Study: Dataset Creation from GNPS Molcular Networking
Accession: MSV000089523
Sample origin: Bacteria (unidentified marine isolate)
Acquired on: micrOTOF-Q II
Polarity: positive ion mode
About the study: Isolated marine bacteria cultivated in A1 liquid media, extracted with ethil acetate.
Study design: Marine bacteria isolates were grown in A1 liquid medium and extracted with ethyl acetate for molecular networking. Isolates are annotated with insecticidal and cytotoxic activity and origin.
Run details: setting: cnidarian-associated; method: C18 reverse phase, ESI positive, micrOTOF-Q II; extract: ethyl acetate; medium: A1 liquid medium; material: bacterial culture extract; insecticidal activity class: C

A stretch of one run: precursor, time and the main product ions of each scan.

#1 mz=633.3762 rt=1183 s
109.092|6; 132.079|4; 277.167|5; 280.091|8; 289.124|5; 297.116|7; 299.146|6; 310.248|5; 328.158|5; 331.227|6; 345.154|5; 347.229|8; 357.260|5; 373.271|5; 377.226|6; 384.171|4; 427.226|6; 455.298|5; 459.274|5; 476.310|6; 505.263|5; 522.344|6; 576.283|5; 613.395|7; 615.345|7; 618.361|10; 631.316|9; 633.377|100

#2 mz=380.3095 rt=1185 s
106.069|10; 118.062|10; 119.075|9; 127.039|11; 129.065|10; 130.055|10; 132.079|11; 157.106|10; 248.137|11; 261.138|11; 264.231|10; 275.098|15; 283.315|10; 287.126|11; 292.191|14; 309.140|22; 316.225|11; 320.218|37; 331.203|12; 345.194|11; 346.303|12; 355.188|10; 360.258|13; 361.236|19; 362.205|18; 363.273|13; 364.237|10; 378.311|100

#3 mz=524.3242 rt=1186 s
101.056|35; 103.047|62; 105.068|100; 118.064|62; 132.079|37; 133.062|31; 174.136|31; 268.131|48; 271.197|46; 288.220|44; 293.149|56; 319.201|37; 324.256|31; 331.151|35; 341.184|48; 355.258|50; 362.220|35; 365.157|31; 397.231|46; 403.224|61; 412.175|38; 454.305|39; 478.242|35; 505.288|54; 507.304|67; 508.266|41; 521.366|33; 522.424|54

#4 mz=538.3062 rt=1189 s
106.066|34; 132.076|77; 145.093|43; 174.133|47; 265.172|29; 271.226|24; 285.175|23; 287.117|24; 319.179|31; 347.241|39; 357.270|40; 358.278|31; 375.231|31; 391.239|35; 402.335|24; 415.272|30; 464.282|30; 465.289|30; 467.312|86; 475.299|30; 482.301|28; 483.299|42; 485.323|31; 508.766|24; 535.332|24; 536.211|27; 536.317|24; 538.309|100

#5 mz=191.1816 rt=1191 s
91.051|100; 94.069|47; 101.091|30; 103.052|39; 105.061|92; 105.893|22; 106.068|73; 107.101|49; 117.068|80; 119.094|97; 119.855|18; 130.059|34; 135.119|49; 147.089|47

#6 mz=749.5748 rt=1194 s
95.080|6; 109.115|7; 121.104|5; 132.115|5; 280.131|5; 281.135|4; 291.217|4; 321.247|4; 326.150|8; 333.138|4; 339.263|15; 340.283|45; 341.287|12; 349.156|5; 355.137|6; 355.270|3; 357.161|6; 357.282|100; 358.284|48; 359.282|16; 360.178|5; 363.221|5; 375.289|7; 416.335|4; 437.235|4; 479.297|4; 563.368|4; 692.517|4

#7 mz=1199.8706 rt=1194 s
357.277|5; 358.282|2; 415.282|100; 416.284|27; 417.286|4; 433.291|9; 434.294|2; 456.308|11; 457.308|3; 807.574|54; 808.577|28; 809.578|8

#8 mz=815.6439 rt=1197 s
326.150|51; 347.255|14; 355.265|38; 357.274|25; 358.306|16; 369.315|47; 370.319|47; 373.278|32; 386.308|12; 387.320|100; 388.323|36; 389.316|20; 406.351|13; 423.267|38; 424.300|41; 425.225|55; 426.113|13; 426.227|30; 426.302|24; 427.255|25; 428.241|15; 447.269|14; 450.217|12; 459.303|16; 460.255|18; 461.270|15; 491.220|12; 801.574|12

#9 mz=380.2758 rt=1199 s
105.061|11; 111.085|12; 120.043|11; 129.011|13; 158.094|14; 195.105|11; 275.220|14; 282.193|11; 302.154|13; 306.165|16; 311.229|14; 315.198|16; 321.159|13; 322.202|17; 323.166|18; 332.143|15; 335.218|17; 347.222|15; 348.174|15; 351.200|14; 355.193|15; 361.232|14; 362.263|13; 363.200|24; 363.299|29; 378.093|12; 378.235|84; 378.302|100

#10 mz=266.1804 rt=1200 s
91.054|8; 100.114|4; 103.051|5; 104.054|7; 109.073|6; 110.060|8; 115.050|12; 116.073|4; 117.061|8; 130.067|11; 131.060|10; 132.075|13; 143.081|7; 158.084|6; 160.065|4; 266.179|100

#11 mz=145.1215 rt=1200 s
112.022|56; 112.964|10; 113.029|100; 114.029|35; 126.032|10

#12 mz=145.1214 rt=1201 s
100.018|8; 112.020|42; 113.030|100; 114.020|14; 115.056|17; 116.060|15; 123.119|5; 126.034|22; 128.035|17
